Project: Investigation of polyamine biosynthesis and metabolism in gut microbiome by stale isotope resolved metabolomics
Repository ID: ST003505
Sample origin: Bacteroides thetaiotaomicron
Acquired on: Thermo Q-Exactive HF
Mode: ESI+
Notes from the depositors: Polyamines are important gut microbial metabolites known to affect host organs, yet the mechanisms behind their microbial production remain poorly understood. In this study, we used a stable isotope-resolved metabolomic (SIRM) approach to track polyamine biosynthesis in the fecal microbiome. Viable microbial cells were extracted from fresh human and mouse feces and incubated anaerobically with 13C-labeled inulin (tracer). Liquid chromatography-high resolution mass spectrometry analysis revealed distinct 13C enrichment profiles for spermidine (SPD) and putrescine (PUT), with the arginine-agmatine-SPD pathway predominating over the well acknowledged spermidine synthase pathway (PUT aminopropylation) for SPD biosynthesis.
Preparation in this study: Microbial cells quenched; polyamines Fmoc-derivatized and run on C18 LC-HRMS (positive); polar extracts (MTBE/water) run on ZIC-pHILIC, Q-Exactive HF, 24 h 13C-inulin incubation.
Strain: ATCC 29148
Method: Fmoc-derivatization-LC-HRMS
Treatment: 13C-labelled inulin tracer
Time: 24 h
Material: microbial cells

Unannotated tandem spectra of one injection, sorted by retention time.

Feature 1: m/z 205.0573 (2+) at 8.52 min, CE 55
Mz <- c(55.0551, 56.5716, 56.9656, 57.0709, 58.7266, 58.8002, 61.0112, 63.4124, 69.0707, 70.0296, 104.9082, 105.0705, 107.0858, 113.9643, 120.0447, 120.0811, 121.0290, 121.0484, 131.9747, 147.9140, 149.0236, 174.3203, 178.0782, 179.0864, 180.0891, 190.0784, 203.0862, 273.0440)
intensity <- c(59, 50, 51, 60, 62, 52, 52, 62, 50, 88, 81, 76, 78, 84, 437, 158, 190, 88, 89, 66, 999, 53, 256, 445, 78, 96, 104, 57)

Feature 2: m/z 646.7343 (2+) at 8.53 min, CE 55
Mz <- c(120.0239, 122.0396, 132.0238, 134.0394, 150.0344, 158.0395, 159.0711, 175.0660, 178.0779, 179.0858, 180.0891, 273.0437)
intensity <- c(35, 32, 318, 61, 66, 33, 208, 32, 387, 999, 58, 35)

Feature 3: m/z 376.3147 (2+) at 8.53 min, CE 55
Mz <- c(57.0707, 58.0660, 67.0551, 70.0659, 71.0863, 81.0706, 84.0815, 85.0656, 88.0763, 95.0860, 102.0919, 103.0951, 123.1171, 140.1434, 145.0497, 165.0701, 178.0780, 179.0859, 180.0893, 202.1077, 241.0538, 255.0331, 259.0644, 273.0437, 311.2948, 312.2982, 313.3299, 368.3528)
intensity <- c(125, 117, 40, 193, 40, 179, 171, 95, 145, 74, 403, 41, 155, 67, 217, 78, 305, 999, 120, 257, 168, 44, 67, 252, 338, 44, 240, 77)

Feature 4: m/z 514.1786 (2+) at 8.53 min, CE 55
Mz <- c(178.0780, 179.0859, 180.0892, 200.0234, 218.0343, 245.0815, 304.8770)
intensity <- c(469, 999, 124, 45, 36, 38, 55)

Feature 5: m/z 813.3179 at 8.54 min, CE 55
Mz <- c(56.9656, 100.9915, 128.9863, 146.9968, 165.0701, 178.0780, 179.0859, 180.0891, 190.0026, 208.0130, 241.0539, 253.0539, 255.0334, 255.0871, 259.0647, 271.0643, 273.0436, 280.0822, 281.1173, 291.0538, 299.1283, 317.1390, 322.1442, 324.1234, 342.1341, 347.1392, 365.1505, 368.0808)
intensity <- c(137, 65, 61, 115, 61, 284, 999, 204, 128, 123, 301, 209, 108, 80, 118, 184, 353, 130, 328, 76, 732, 106, 93, 373, 461, 111, 72, 59)

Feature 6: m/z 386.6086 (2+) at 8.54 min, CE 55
Mz <- c(105.0704, 144.0447, 147.9139, 165.0702, 166.0656, 178.0780, 179.0859, 180.0890, 201.0913, 203.1747, 215.9488, 225.9694, 239.0156, 245.0814, 271.0057, 288.9972, 302.9763, 304.8827)
intensity <- c(109, 32, 39, 81, 31, 525, 999, 127, 77, 49, 45, 139, 39, 32, 34, 39, 34, 35)

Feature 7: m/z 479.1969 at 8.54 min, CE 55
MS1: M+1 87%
Mz <- c(84.0816, 178.0779, 179.0860, 180.0891)
intensity <- c(33, 627, 999, 177)

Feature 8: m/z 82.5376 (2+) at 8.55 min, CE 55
Mz <- c(55.0551, 56.9656, 61.7314, 66.0771, 67.5107, 68.3857, 68.8308, 71.0299, 71.4790, 71.5303, 71.5816, 74.6639, 74.6750, 76.5158, 80.5355, 82.5378, 88.0238, 88.9588, 100.0248, 134.2304, 155.8016)
intensity <- c(293, 999, 47, 71, 186, 46, 50, 374, 56, 64, 55, 59, 53, 113, 82, 127, 70, 58, 148, 50, 56)

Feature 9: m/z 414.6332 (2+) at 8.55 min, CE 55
Mz <- c(128.0024, 146.0127, 164.0233, 178.0780, 179.0859, 180.0892, 182.0337, 190.0025, 202.0737, 241.0535, 253.0544, 273.0437, 368.0826)
intensity <- c(49, 35, 174, 455, 999, 122, 72, 35, 51, 41, 42, 44, 32)

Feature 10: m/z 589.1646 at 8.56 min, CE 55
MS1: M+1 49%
Mz <- c(56.9656, 100.9916, 119.0019, 128.9862, 146.9967, 178.0779, 179.0858, 190.0025, 208.0131, 213.0185, 223.0433, 241.0538, 253.0539, 255.0331, 259.0645, 264.0697, 271.0285, 271.0644, 273.0436, 274.0469, 278.0494, 284.0593, 291.0543, 294.0804, 296.0596, 338.0702, 350.0703, 368.0810)
intensity <- c(405, 179, 113, 176, 314, 259, 579, 301, 304, 51, 119, 931, 418, 291, 278, 102, 87, 454, 999, 65, 56, 69, 207, 86, 131, 55, 52, 60)

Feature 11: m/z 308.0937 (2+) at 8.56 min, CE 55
Mz <- c(56.9656, 154.0177, 154.9077, 172.0284, 178.0780, 179.0860, 180.0893, 190.0389, 197.9136, 208.0495, 241.0540, 255.0330, 259.0644, 273.0436, 292.1011, 320.9859)
intensity <- c(51, 44, 77, 64, 787, 999, 100, 95, 66, 43, 126, 49, 37, 124, 34, 41)

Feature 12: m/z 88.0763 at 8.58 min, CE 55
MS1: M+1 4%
Mz <- c(65.9300, 70.0660, 72.9988, 88.0763)
intensity <- c(8, 7, 5, 999)

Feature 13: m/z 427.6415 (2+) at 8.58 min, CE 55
Mz <- c(154.0176, 172.0284, 178.0780, 179.0859, 180.0891, 190.0389, 208.0494, 241.0537, 253.0541, 255.0330, 273.0439, 292.1014, 324.0914, 338.1068, 394.0967)
intensity <- c(45, 72, 531, 999, 128, 130, 49, 114, 34, 56, 114, 84, 44, 40, 43)

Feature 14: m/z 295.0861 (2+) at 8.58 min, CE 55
Mz <- c(56.9656, 70.0659, 99.9711, 116.0711, 128.0022, 164.0232, 178.0779, 179.0859, 180.0891, 182.0337, 241.0540, 255.0332, 259.0646, 273.0435)
intensity <- c(67, 97, 32, 37, 34, 107, 499, 999, 196, 55, 104, 39, 34, 127)

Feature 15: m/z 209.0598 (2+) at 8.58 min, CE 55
Mz <- c(56.9656, 70.0659, 136.0071, 152.0622, 153.0701, 154.0177, 172.0283, 178.0779, 179.0858, 180.0891, 181.0650, 182.0683, 188.0234, 190.0389, 195.0443, 209.0601, 304.8662)
intensity <- c(136, 54, 46, 71, 311, 269, 315, 503, 999, 146, 956, 78, 39, 131, 30, 138, 32)

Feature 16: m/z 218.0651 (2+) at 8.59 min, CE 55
Mz <- c(56.9657, 58.8034, 68.0503, 70.0659, 72.9380, 84.0815, 85.0848, 90.9482, 114.0554, 121.1016, 129.1026, 130.0866, 138.9948, 140.9915, 141.9952, 143.9955, 160.0058, 165.0702, 169.9901, 177.0703, 178.0779, 179.0861, 180.0893, 181.0924, 183.0222, 195.0808, 203.1435, 241.0162)
intensity <- c(67, 33, 89, 107, 41, 762, 93, 33, 59, 32, 101, 166, 58, 51, 333, 46, 121, 96, 33, 94, 514, 999, 335, 42, 53, 57, 97, 80)

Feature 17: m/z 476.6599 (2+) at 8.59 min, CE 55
Mz <- c(178.0779, 179.0858, 180.0891, 241.0537, 253.0538, 255.0330, 255.1017, 259.0647, 271.0642, 273.0434, 291.0537, 292.1008, 324.0900, 394.0957)
intensity <- c(456, 999, 107, 146, 41, 63, 35, 43, 51, 168, 34, 86, 39, 42)

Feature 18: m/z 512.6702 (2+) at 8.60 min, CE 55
Mz <- c(114.0553, 116.0710, 178.0779, 179.0858, 180.0892, 223.0434, 241.0538, 242.0572, 253.0538, 255.0332, 259.0643, 271.0642, 273.0437, 274.0472, 291.0543, 292.1010, 306.0804, 310.1120, 322.1120, 324.0906, 394.0969)
intensity <- c(70, 43, 396, 999, 134, 44, 239, 35, 64, 105, 74, 66, 310, 36, 52, 128, 32, 37, 37, 55, 40)

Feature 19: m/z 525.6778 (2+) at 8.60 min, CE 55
Mz <- c(114.0554, 116.0710, 154.0177, 172.0282, 178.0779, 179.0858, 180.0891, 223.0433, 241.0538, 242.0573, 253.0537, 255.0330, 259.0643, 271.0280, 271.0643, 273.0436, 274.0468, 291.0544, 292.1010, 296.0607, 304.8658, 306.0804, 310.1115, 322.1109, 324.0910, 376.0861, 394.0965)
intensity <- c(121, 71, 36, 32, 360, 999, 131, 62, 346, 35, 87, 147, 82, 38, 77, 370, 39, 64, 175, 33, 30, 41, 38, 31, 91, 30, 49)

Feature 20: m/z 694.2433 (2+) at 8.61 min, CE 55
Mz <- c(114.0553, 116.0710, 154.0178, 178.0779, 179.0857, 180.0890, 223.0434, 241.0537, 253.0538, 255.0331, 259.0644, 264.0697, 271.0284, 271.0644, 273.0435, 274.0469, 291.0541, 292.1010, 304.1008, 306.0802, 310.1116, 322.1122, 324.0909, 376.0857, 394.0965)
intensity <- c(110, 86, 31, 382, 999, 114, 46, 327, 81, 134, 91, 31, 36, 87, 372, 43, 79, 182, 30, 39, 51, 44, 96, 44, 84)

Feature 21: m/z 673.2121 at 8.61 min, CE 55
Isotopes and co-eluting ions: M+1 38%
Mz <- c(70.0659, 132.0238, 134.0394, 148.0550, 150.0341, 158.0394, 176.0500, 178.0779, 179.0857, 180.0891, 184.0551, 185.0867, 211.0661, 241.0538, 273.0436)
intensity <- c(65, 108, 56, 145, 31, 241, 82, 483, 999, 91, 31, 95, 46, 32, 31)

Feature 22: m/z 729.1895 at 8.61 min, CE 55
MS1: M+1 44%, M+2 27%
Mz <- c(68.0503, 139.9795, 157.9901, 165.0701, 166.0792, 178.0779, 179.0860, 181.0649, 183.0216, 223.0207, 239.0155, 252.9948, 255.0106, 268.9897, 269.0253, 271.0053, 280.0420, 287.0005, 288.0472, 294.0215, 308.0733, 320.0372, 322.0527)
intensity <- c(47, 140, 44, 999, 92, 89, 136, 54, 45, 66, 341, 169, 62, 236, 40, 257, 38, 121, 206, 59, 260, 55, 207)

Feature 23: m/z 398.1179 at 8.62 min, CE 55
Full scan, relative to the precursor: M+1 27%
Mz <- c(70.0659, 81.0705, 84.0814, 98.0970, 145.0497, 158.0396, 165.0702, 176.0501, 178.0780, 179.0858, 180.0892)
intensity <- c(37, 38, 37, 33, 43, 121, 31, 41, 413, 999, 94)

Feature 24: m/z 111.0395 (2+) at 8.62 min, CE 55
Mz <- c(63.2061, 63.8778, 68.2906, 68.3699, 68.9979, 69.0707, 70.9427, 71.0403, 71.0611, 71.1043, 74.1792, 76.5887, 76.7822, 77.2340, 77.2830, 77.3695, 80.6804, 87.3657, 96.5315, 97.0104, 99.7005, 105.5367, 107.1816, 112.8304, 113.6597, 151.7059, 206.3043, 206.8497)
intensity <- c(377, 394, 342, 345, 847, 500, 999, 363, 548, 429, 443, 319, 338, 459, 334, 395, 376, 370, 946, 377, 369, 542, 332, 356, 323, 364, 345, 588)

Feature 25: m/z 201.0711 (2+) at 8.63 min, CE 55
Mz <- c(70.0659, 99.0446, 128.0560, 138.0401, 146.0665, 156.0508, 157.0523, 172.0458, 178.0780, 179.0860, 180.0892, 190.0563, 203.0687, 304.8710)
intensity <- c(52, 41, 156, 44, 71, 285, 34, 113, 588, 999, 148, 72, 32, 37)

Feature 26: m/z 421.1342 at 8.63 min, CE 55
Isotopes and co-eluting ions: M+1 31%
Mz <- c(158.0395, 176.0500, 178.0779, 179.0859, 180.0892, 299.1279)
intensity <- c(194, 58, 451, 999, 91, 30)

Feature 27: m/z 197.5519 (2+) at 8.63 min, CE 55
Mz <- c(56.9657, 70.0659, 141.0703, 141.9953, 152.0623, 153.0702, 154.0178, 154.0736, 154.9078, 169.0652, 172.0284, 177.0336, 178.0780, 179.0862, 180.0893, 188.0230, 190.0388, 195.0446, 203.3639, 208.0492)
intensity <- c(151, 95, 45, 58, 98, 248, 261, 37, 50, 33, 279, 31, 680, 999, 197, 40, 83, 30, 36, 41)

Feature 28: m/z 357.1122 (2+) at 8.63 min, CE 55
Mz <- c(55.0551, 69.0707, 70.0659, 88.0764, 106.0867, 178.0779, 179.0859, 180.0892, 223.0435, 241.0538, 253.0538, 255.0331, 259.0645, 271.0634, 273.0437, 274.0472, 291.0547, 292.1012, 306.0804, 310.1114, 324.0916, 338.3424, 394.0968)
intensity <- c(34, 36, 70, 74, 45, 713, 999, 109, 77, 256, 70, 146, 78, 45, 284, 32, 55, 130, 31, 35, 49, 56, 38)

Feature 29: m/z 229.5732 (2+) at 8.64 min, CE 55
Mz <- c(56.9657, 70.0659, 136.0072, 154.0178, 172.0283, 177.0339, 178.0780, 179.0858, 180.0892, 188.0233, 190.0389, 195.0444, 208.0495)
intensity <- c(78, 52, 33, 234, 329, 36, 279, 999, 154, 46, 185, 47, 73)

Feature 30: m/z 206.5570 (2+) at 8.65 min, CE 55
Mz <- c(50.0385, 52.6008, 55.1786, 55.9560, 63.2852, 64.6323, 68.0505, 68.3034, 68.4514, 71.1790, 71.2659, 78.0336, 89.0605, 91.0551, 100.2117, 105.0702, 109.0563, 121.0655, 133.1017, 141.9954, 149.0240, 178.0783, 179.0861, 180.0883, 225.1222, 265.0169, 289.3778, 304.8773)
intensity <- c(122, 124, 104, 113, 116, 119, 123, 119, 139, 111, 117, 138, 165, 122, 111, 127, 111, 122, 132, 139, 118, 558, 999, 167, 130, 119, 140, 179)

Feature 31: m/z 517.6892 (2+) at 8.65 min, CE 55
Mz <- c(114.0554, 116.0710, 128.0560, 146.0664, 156.0508, 178.0780, 179.0858, 180.0891, 306.1343, 308.1136)
intensity <- c(98, 54, 166, 75, 42, 313, 999, 114, 81, 73)

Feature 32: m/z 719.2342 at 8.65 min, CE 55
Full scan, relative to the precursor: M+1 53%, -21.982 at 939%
Mz <- c(70.0659, 98.0607, 114.0556, 148.0551, 150.0508, 158.0393, 160.0350, 165.0702, 178.0458, 178.0779, 179.0859, 180.0893, 196.0563, 211.0496, 241.0532, 245.0466, 270.9867, 273.0435, 288.9967, 302.9761, 320.9871)
intensity <- c(681, 38, 34, 40, 59, 95, 135, 31, 163, 602, 999, 132, 65, 79, 35, 39, 36, 46, 103, 60, 34)

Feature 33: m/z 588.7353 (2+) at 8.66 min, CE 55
Mz <- c(114.0553, 178.0780, 179.0859, 180.0892, 241.0539, 255.0334, 259.0642, 271.0640, 273.0437, 281.1173, 291.0538, 292.1008, 299.1282, 324.0908, 324.1236, 342.1339)
intensity <- c(47, 383, 999, 127, 126, 44, 36, 49, 160, 40, 42, 66, 94, 35, 82, 103)

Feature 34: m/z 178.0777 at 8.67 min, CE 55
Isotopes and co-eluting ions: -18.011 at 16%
Mz <- c(176.0622, 178.0775)
intensity <- c(6, 999)

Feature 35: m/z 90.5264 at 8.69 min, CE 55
Mz <- c(55.0551, 56.9657, 59.9829, 65.0394, 66.0051, 68.9529, 70.0929, 72.0816, 72.9380, 79.0346, 80.9733, 87.0045, 88.0050)
intensity <- c(433, 465, 223, 831, 221, 445, 221, 379, 653, 185, 226, 999, 264)

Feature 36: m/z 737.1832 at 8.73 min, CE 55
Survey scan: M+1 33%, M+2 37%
Mz <- c(70.0659, 132.9867, 133.9945, 165.0701, 166.0734, 177.9843, 178.0779, 179.0858, 179.9999, 298.0571)
intensity <- c(87, 78, 36, 999, 62, 48, 86, 165, 44, 251)

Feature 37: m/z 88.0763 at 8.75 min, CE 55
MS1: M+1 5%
Mz <- c(70.0659, 88.0763)
intensity <- c(6, 999)

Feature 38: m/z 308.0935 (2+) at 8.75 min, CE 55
Mz <- c(56.9656, 74.0245, 84.0814, 154.0176, 165.0703, 167.0858, 172.0280, 178.0778, 179.0859, 180.0891, 190.0388, 208.0498, 241.0538, 255.0330, 259.0649, 273.0435, 275.0857, 291.0544, 292.1016, 304.8745, 324.0920)
intensity <- c(55, 34, 50, 72, 113, 41, 102, 675, 999, 125, 141, 75, 170, 62, 43, 176, 35, 41, 46, 92, 32)

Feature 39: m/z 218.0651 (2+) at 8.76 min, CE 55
Mz <- c(54.8080, 65.8119, 65.8557, 65.9179, 68.0503, 68.5157, 68.5202, 68.7122, 70.0660, 72.9380, 91.6301, 96.9347, 96.9615, 139.6508, 139.9800, 141.9954, 145.7870, 153.8409, 160.0059, 170.0881, 177.0702, 178.0779, 179.0861, 180.0892, 206.5869, 212.7900, 304.8755, 375.0036)
intensity <- c(57, 56, 73, 76, 65, 50, 58, 63, 108, 75, 54, 54, 55, 65, 58, 370, 55, 50, 126, 58, 131, 432, 999, 294, 142, 60, 122, 60)

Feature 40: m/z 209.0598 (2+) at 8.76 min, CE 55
Mz <- c(56.9656, 70.0659, 136.0072, 153.0702, 154.0177, 172.0283, 178.0779, 179.0859, 180.0891, 181.0649, 188.0231, 190.0389, 304.8792)
intensity <- c(144, 43, 75, 43, 375, 315, 497, 999, 150, 130, 39, 140, 32)

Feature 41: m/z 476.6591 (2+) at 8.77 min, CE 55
Mz <- c(70.0659, 84.0814, 128.0560, 134.0966, 178.0779, 179.0858, 180.0891, 202.7149, 241.0539, 273.0438)
intensity <- c(57, 46, 43, 63, 322, 999, 159, 43, 45, 72)

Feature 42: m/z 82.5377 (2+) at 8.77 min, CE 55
Mz <- c(52.3369, 55.0551, 56.9656, 60.9772, 64.3961, 65.7923, 65.8703, 67.0425, 67.5107, 68.5312, 68.5630, 71.0299, 74.3712, 74.3997, 76.5159, 77.4461, 78.4121, 79.0187, 80.0351, 84.6981, 88.0237, 88.4539, 97.0993, 97.1478, 100.0249, 113.8370, 125.8486)
intensity <- c(56, 253, 999, 68, 63, 64, 61, 86, 95, 55, 60, 397, 60, 57, 103, 62, 56, 57, 80, 75, 64, 50, 61, 55, 104, 55, 57)

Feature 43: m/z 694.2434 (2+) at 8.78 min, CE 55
Mz <- c(114.0554, 116.0710, 172.0285, 178.0780, 179.0858, 180.0893, 223.0433, 241.0538, 242.0570, 253.0540, 255.0332, 259.0645, 271.0285, 271.0645, 273.0437, 274.0472, 291.0544, 292.1011, 304.1011, 306.0803, 310.1119, 322.1122, 324.0912, 376.0858, 394.0967)
intensity <- c(121, 82, 34, 341, 999, 108, 62, 336, 43, 115, 168, 99, 39, 91, 363, 35, 72, 214, 45, 49, 55, 57, 130, 50, 92)

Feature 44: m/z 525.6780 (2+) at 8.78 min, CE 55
Mz <- c(114.0554, 116.0710, 154.0176, 178.0780, 179.0858, 180.0891, 223.0432, 241.0538, 242.0574, 253.0537, 255.0330, 259.0645, 271.0285, 271.0643, 273.0436, 274.0468, 291.0544, 292.1010, 306.0804, 310.1116, 322.1117, 324.0909, 394.0966)
intensity <- c(116, 79, 33, 402, 999, 119, 78, 349, 44, 85, 186, 101, 34, 79, 426, 41, 82, 183, 43, 50, 31, 100, 53)

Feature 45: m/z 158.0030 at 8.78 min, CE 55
Mz <- c(70.0659, 78.9978, 86.0971, 97.0082, 98.0607, 106.9924, 120.0240, 125.0029, 130.0082, 146.0396, 148.0188, 148.0550)
intensity <- c(87, 213, 127, 999, 36, 291, 116, 477, 64, 67, 72, 31)

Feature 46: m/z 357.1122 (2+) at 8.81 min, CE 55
Mz <- c(154.0177, 178.0779, 179.0860, 180.0890, 223.0432, 241.0537, 242.0570, 253.0542, 255.0330, 259.0644, 271.0644, 273.0436, 291.0537, 292.1011, 306.0798, 310.1111, 324.0908)
intensity <- c(47, 715, 999, 147, 77, 256, 34, 58, 145, 78, 62, 285, 58, 127, 44, 32, 71)

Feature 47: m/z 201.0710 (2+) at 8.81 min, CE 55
Mz <- c(68.0502, 70.0659, 128.0559, 138.0400, 146.0664, 154.0350, 156.0508, 172.0457, 178.0779, 179.0858, 180.0892, 190.0561, 304.8784)
intensity <- c(34, 45, 176, 42, 90, 32, 274, 126, 539, 999, 128, 73, 39)

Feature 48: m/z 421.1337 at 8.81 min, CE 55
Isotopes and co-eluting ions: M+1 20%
Mz <- c(158.0395, 176.0500, 178.0779, 179.0858, 180.0891)
intensity <- c(199, 53, 395, 999, 94)

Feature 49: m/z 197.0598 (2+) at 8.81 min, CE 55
Mz <- c(141.0700, 152.0623, 153.0701, 154.0735, 169.0650, 178.0779, 179.0732, 179.0858, 197.0600)
intensity <- c(39, 358, 999, 66, 70, 38, 63, 70, 948)

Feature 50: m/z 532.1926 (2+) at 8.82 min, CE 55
Mz <- c(84.0814, 114.0553, 129.1024, 154.0177, 172.0283, 178.0779, 179.0858, 180.0891, 190.0388, 202.9921, 208.0493, 213.0548, 241.0537, 253.0533, 255.0328, 271.0645, 273.0435, 292.1013, 324.0905, 326.1024, 338.1067)
intensity <- c(45, 43, 33, 54, 75, 439, 999, 118, 120, 31, 49, 56, 111, 35, 48, 30, 120, 61, 32, 51, 40)

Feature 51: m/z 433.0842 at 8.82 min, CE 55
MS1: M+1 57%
Mz <- c(70.0659, 114.0555, 139.9798, 165.0701, 166.0729, 175.1234, 178.0779, 179.0858, 180.0890, 193.1340, 239.0155, 252.9955, 268.9901, 271.0052, 287.0004, 288.0464, 308.0734, 322.0530)
intensity <- c(75, 49, 46, 490, 33, 34, 459, 999, 150, 39, 137, 43, 82, 80, 43, 51, 72, 47)
